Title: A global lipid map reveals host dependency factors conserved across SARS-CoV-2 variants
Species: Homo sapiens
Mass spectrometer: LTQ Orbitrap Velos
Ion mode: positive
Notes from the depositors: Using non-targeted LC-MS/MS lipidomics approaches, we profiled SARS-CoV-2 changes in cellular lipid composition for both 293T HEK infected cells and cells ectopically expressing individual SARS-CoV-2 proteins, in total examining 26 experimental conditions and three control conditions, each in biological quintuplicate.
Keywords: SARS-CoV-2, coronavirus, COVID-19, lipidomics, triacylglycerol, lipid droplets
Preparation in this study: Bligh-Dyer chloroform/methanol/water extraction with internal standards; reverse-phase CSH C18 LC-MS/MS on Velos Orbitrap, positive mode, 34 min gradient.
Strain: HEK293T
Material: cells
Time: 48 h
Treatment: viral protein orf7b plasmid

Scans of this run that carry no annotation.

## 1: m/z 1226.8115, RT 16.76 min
strong (>30%): 1153.8129 1153.0869 1097.7053 1096.9353 1041.6378
medium (5-30%): 1154.4961 1040.6766 985.5604 931.6381
weak (<5%): 1151.6398 1098.4381 929.4587 899.8032 875.6251

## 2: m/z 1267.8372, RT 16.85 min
strong (>30%): 1250.9742 1248.8671 1097.6362 875.7238
medium (5-30%): 1041.7708 1040.7755 1039.9779 1023.7302 985.8028 932.0283 919.6448 905.9707 749.5668 725.1911 691.2825
weak (<5%): 935.9300

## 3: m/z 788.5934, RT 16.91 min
strong (>30%): 730.5403 728.8534 603.6307 184.0624
medium (5-30%): 771.7123 770.8410 769.9376 745.5927 731.1554 729.6569 712.2188 706.7185 647.6202 602.3940 589.8473 577.8694 524.5385 504.3834 339.2504
weak (<5%): 610.5540 588.7108 503.2731

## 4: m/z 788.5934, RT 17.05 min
strong (>30%): 730.6002 647.6614 603.5725
medium (5-30%): 770.8072 729.4696 524.5555 506.3994 184.0754
weak (<5%): 758.4141 732.5026 731.2700 717.6320 699.4538 690.6161 610.5548 577.6615 503.2766 497.2074 477.4031 430.2725 385.3800 367.3662

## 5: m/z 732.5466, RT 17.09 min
strong (>30%): 183.9953
medium (5-30%): 185.9962 185.0132

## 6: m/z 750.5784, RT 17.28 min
strong (>30%): 692.7014 609.4688 184.1346
medium (5-30%): 691.5227 565.7617 498.4019 496.2893 392.4655 359.3622 185.0027
weak (<5%): 732.1011 704.6069 675.4460 662.7424 656.5571 578.7341 570.2639 567.7125 466.5195 429.2130 407.2878 280.2637

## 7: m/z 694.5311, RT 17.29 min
strong (>30%): 184.0743
medium (5-30%): 186.0787 185.0779

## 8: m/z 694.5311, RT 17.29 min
strong (>30%): 184.0387
medium (5-30%): 186.0508 185.0470

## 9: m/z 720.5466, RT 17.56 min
strong (>30%): 184.0742
medium (5-30%): 720.5450 186.0786 185.0778

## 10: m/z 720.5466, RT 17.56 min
strong (>30%): 185.0266 184.0470
medium (5-30%): 186.0736
weak (<5%): 596.5374

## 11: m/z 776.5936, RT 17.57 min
strong (>30%): 718.6715 591.5474 577.5656
medium (5-30%): 733.6058 717.5493 635.5933 603.4771 463.3417 437.3487 429.4133 184.0247
weak (<5%): 759.6157 679.6180 678.4901 593.6009 592.1921 578.3748 496.4008 490.3706 467.3002 438.3826 200.9698

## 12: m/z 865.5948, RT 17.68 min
strong (>30%): 680.6785
medium (5-30%): 847.5468 806.5703 805.5645 780.5842 679.6428
weak (<5%): 807.6359 781.4205 764.7177 750.7100 678.6030 583.6087 582.3596 563.5306 507.3145 478.6553

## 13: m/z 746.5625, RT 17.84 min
strong (>30%): 184.0162
medium (5-30%): 622.5080 185.9930 185.0056
weak (<5%): 687.5000

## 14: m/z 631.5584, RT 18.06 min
strong (>30%): 346.2950 345.2736 290.2486
medium (5-30%): 574.6549 556.6014 347.2932 342.3116 341.3850 328.3854 289.2167 272.2065 271.2307 268.2291 267.2687 201.1544 189.1386 187.1265 175.1133 163.1154 161.1302 147.0643 145.0652

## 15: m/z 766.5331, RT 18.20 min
strong (>30%): 583.4719 561.4894 184.0740 146.9823
medium (5-30%): 766.5406 707.4648 625.5121 340.2935 339.2902
weak (<5%): 624.5139 341.2959 291.2327 266.2577 247.2063 135.1173 133.0865 121.1013 109.1014 95.0860 93.0701

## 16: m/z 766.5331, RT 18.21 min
strong (>30%): 707.4576 625.5593
medium (5-30%): 624.5850 623.5507 583.5216 184.0181
weak (<5%): 749.5616 708.0770

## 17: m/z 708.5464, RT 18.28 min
strong (>30%): 184.0740
medium (5-30%): 186.0783 185.0775

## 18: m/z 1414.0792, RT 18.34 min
strong (>30%): 708.5394 707.5624 706.4890
medium (5-30%): 891.6599 722.5401 721.5381 720.4582
weak (<5%): 1355.0608 890.5691 889.5553

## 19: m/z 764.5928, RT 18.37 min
strong (>30%): 184.0740
medium (5-30%): 623.5056 339.2910 104.1074
weak (<5%): 746.5577

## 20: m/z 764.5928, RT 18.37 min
strong (>30%): 623.5159
medium (5-30%): 746.5867 706.5779 579.5261 184.0176

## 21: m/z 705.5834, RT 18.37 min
strong (>30%): 184.0739
medium (5-30%): 186.0781 185.0775
weak (<5%): 323.9482 184.1044

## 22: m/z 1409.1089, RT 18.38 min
strong (>30%): 889.7061 889.0577 706.5776 703.5997
medium (5-30%): 720.5834
weak (<5%): 890.3251 887.7981 886.8162 717.6406 704.4987 685.6849

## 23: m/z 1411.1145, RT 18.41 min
strong (>30%): 891.6437 890.6952 889.8116 708.6614 707.5851 706.5840 705.6331 704.6617 703.6062
medium (5-30%): 888.9651 722.5796 721.6653
weak (<5%): 1352.1755 892.3607 809.6699 720.6056 718.6753 685.7430

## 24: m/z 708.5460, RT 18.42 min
strong (>30%): 184.0741
medium (5-30%): 186.0784 185.0776

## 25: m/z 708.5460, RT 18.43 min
strong (>30%): 185.0675 184.0617
medium (5-30%): 186.0780

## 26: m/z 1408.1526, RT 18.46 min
strong (>30%): 888.7300 887.7723 886.8693 705.6986 704.6760 703.5471
medium (5-30%): 886.1366
weak (<5%): 719.8591 717.7477

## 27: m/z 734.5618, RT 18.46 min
strong (>30%): 184.0057
medium (5-30%): 186.0397 185.0213

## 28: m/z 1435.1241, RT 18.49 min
strong (>30%): 915.5977 732.5994 703.5655
medium (5-30%): 746.5956
weak (<5%): 886.5865 731.9834 717.6394 685.6235

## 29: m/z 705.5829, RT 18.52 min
strong (>30%): 185.0775 184.0740
medium (5-30%): 186.0782

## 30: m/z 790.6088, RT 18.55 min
strong (>30%): 732.5698 649.6881 184.0783
medium (5-30%): 628.8364 610.7657 605.7157 591.6627 262.2652
weak (<5%): 773.5766 733.2103 604.7666 603.6973 524.5045

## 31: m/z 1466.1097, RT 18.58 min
strong (>30%): 734.6444 733.6605 732.6997
medium (5-30%): 916.7091 748.6600 747.6438 746.6108 732.0831
weak (<5%): 1407.2227 917.6812 915.6801

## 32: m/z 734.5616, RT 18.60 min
strong (>30%): 184.0613
medium (5-30%): 186.0816 185.0538

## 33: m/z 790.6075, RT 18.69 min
strong (>30%): 732.6186 649.6733 184.0867
medium (5-30%): 605.5190 524.4690
weak (<5%): 591.6644 506.5096

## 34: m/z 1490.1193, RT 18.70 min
strong (>30%): 758.6688 732.5887
medium (5-30%): 1431.1699 772.6069 758.0231 746.6492
weak (<5%): 1123.7209 941.7224 915.8246 915.2028 756.7277 733.3220

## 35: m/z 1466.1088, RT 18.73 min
strong (>30%): 734.6310 733.6523 732.6229
medium (5-30%): 1407.2540 748.7480 747.5782 746.6044
weak (<5%): 917.7817 916.7795 916.0135

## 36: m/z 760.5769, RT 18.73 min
strong (>30%): 184.0740
medium (5-30%): 701.5576 577.5649 186.0783 185.0776
weak (<5%): 146.9823

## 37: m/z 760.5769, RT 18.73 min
strong (>30%): 701.6631 184.0581
medium (5-30%): 700.7430 185.0673
weak (<5%): 577.6599 186.0997

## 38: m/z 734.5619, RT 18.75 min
strong (>30%): 185.0219 184.0432
medium (5-30%): 186.0630

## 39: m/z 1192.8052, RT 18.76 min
strong (>30%): 1119.4346 1101.7480 1063.7289 1063.0510 1045.6699 1007.6714 897.6894
medium (5-30%): 1157.9319 1118.5481 1117.6888 1062.2001 1006.8980 1006.1000 989.7160 899.7754 895.6528 894.4639 843.6793 841.5851 839.3687 785.5029 745.5292

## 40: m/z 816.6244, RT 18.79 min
strong (>30%): 758.5975
medium (5-30%): 675.6699 631.7603
weak (<5%): 759.2681 630.9235 629.6657 605.6152 184.0783

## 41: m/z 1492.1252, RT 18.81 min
strong (>30%): 760.5519 759.5613 758.5352 734.5569 733.5370 732.5216
medium (5-30%): 1433.0559 916.6577 774.5898 773.6096 772.7416 748.5757 747.5539 746.5807
weak (<5%): 1432.2147 942.7180 941.7667 917.6475 915.8176 857.6472 844.7815

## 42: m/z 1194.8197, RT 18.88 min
strong (>30%): 897.3180 841.1729 785.5200 784.6675 731.5428 729.2952 675.4889 619.4296
medium (5-30%): 953.6126 952.7551 899.6930 896.3271 895.3860 843.5654 839.8069 787.6202 728.0046 563.3577
weak (<5%): 842.1497 839.0562 838.4460 786.7011

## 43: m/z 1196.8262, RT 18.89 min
strong (>30%): 733.4238 732.4207 677.3611 676.3584 675.3539 621.2983 620.2956 619.2920 565.2355 564.2325 563.2291 220.1784 219.1750
medium (5-30%): 901.6125 900.6088 845.5493 844.5464 789.4868 788.4839 731.4189 416.1803 415.1768

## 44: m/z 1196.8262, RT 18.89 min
strong (>30%): 898.4329 897.3050 843.4132 842.3293 841.2333 787.3188 786.2804 785.3929 732.5303 731.4937 730.2957 729.1857 676.4391 675.4398
medium (5-30%): 899.4604 839.9639 784.7651 784.0252 733.5598 620.3728 619.3323 563.3576

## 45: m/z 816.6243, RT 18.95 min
strong (>30%): 758.5645
medium (5-30%): 757.4603 756.3087 675.5984 631.6988 184.1279
weak (<5%): 773.5768 770.5905 619.4281 617.8682 560.6592 526.4766 478.4446

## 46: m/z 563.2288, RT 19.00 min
strong (>30%): 457.1882 397.1355 249.0642 231.0674
medium (5-30%): 415.1671 379.1536 367.1163 349.1360 297.0771 219.0507 213.0616 201.0450 189.0530 185.0831 171.0354 161.0301 159.0341 149.0216
weak (<5%): 545.1995 307.2215 203.1142 187.0575

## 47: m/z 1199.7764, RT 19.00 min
strong (>30%): 922.6724 921.6958
medium (5-30%): 901.6342 900.6971 899.5931 845.3368 844.3181 843.3002 790.5715 789.3960 788.4775 787.2449 786.0629 734.5026 733.4681 732.3907 731.5006 730.4476 678.5125 677.5090
weak (<5%): 842.0252 735.5220

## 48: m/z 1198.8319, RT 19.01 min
strong (>30%): 1184.7675 921.5829 897.6052 752.8662
medium (5-30%): 1169.7338 987.2307 899.5915 788.4963 764.8790 732.4152 728.7623 722.2813 581.8087 394.3944 357.2596 340.0399 219.1760 194.9829 167.9933 147.8192 133.0834

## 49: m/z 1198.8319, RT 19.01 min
strong (>30%): 921.6113
medium (5-30%): 900.5393 899.6141 898.2960 845.3900 844.3111 843.2501 842.3623 789.2126 788.2993 787.3408 786.3793 735.4633 734.5768 733.4257 732.3514 731.2551 730.2091 729.1163 678.4424 677.4745 676.3938

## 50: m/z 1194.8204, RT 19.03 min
strong (>30%): 897.2324 841.1450 785.4623 784.5895 731.5159 729.2278 675.4282 619.3596
medium (5-30%): 953.4413 952.3874 899.6887 896.1862 895.4260 843.6379 839.6774 787.6015 728.0986 563.3203
weak (<5%): 898.2882 838.5894 786.8660 727.3672

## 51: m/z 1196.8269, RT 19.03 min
strong (>30%): 899.3427 898.2741 843.3870 842.4927 841.6631 787.3631 786.3286 785.2490 733.4823 732.4673 731.3607 730.2314 729.2426 676.4232
medium (5-30%): 897.3264 784.0199 677.4489 675.4061 620.3626 619.2789 564.3068 563.2992

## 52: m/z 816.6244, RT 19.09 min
strong (>30%): 631.5672 184.0734
medium (5-30%): 407.2438 385.9767 352.2855 337.1320 323.9610 295.0092 293.2831 239.1735 225.0172 207.9977 151.1474 135.8353 135.1159 109.1009 95.0850

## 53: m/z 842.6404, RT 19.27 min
strong (>30%): 784.6779
medium (5-30%): 783.9033 760.6222 701.6766 184.1429
weak (<5%): 659.6966 657.7036 655.6926

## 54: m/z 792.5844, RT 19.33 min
strong (>30%): 184.0659
medium (5-30%): 733.5228 551.4105 185.0411
weak (<5%): 609.6083 552.3961 550.4026 480.3391 186.0382

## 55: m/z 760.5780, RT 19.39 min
strong (>30%): 184.0741
medium (5-30%): 186.0784 185.0777

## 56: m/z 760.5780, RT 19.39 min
strong (>30%): 184.0537
medium (5-30%): 186.1196 185.0516
weak (<5%): 701.5682 478.3636

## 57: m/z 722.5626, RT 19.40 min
strong (>30%): 184.0740
medium (5-30%): 722.5585 186.0784 185.0776

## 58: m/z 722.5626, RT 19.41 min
strong (>30%): 184.0399
medium (5-30%): 598.5844 186.0717 185.0364
weak (<5%): 705.5085

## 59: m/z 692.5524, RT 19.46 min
strong (>30%): 184.0560
medium (5-30%): 186.1373 185.0646
weak (<5%): 452.3436 451.3191 450.3657

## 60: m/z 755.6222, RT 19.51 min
strong (>30%): 184.0549
medium (5-30%): 696.5404 695.6005 186.1406 185.0698
weak (<5%): 572.5869 571.4614
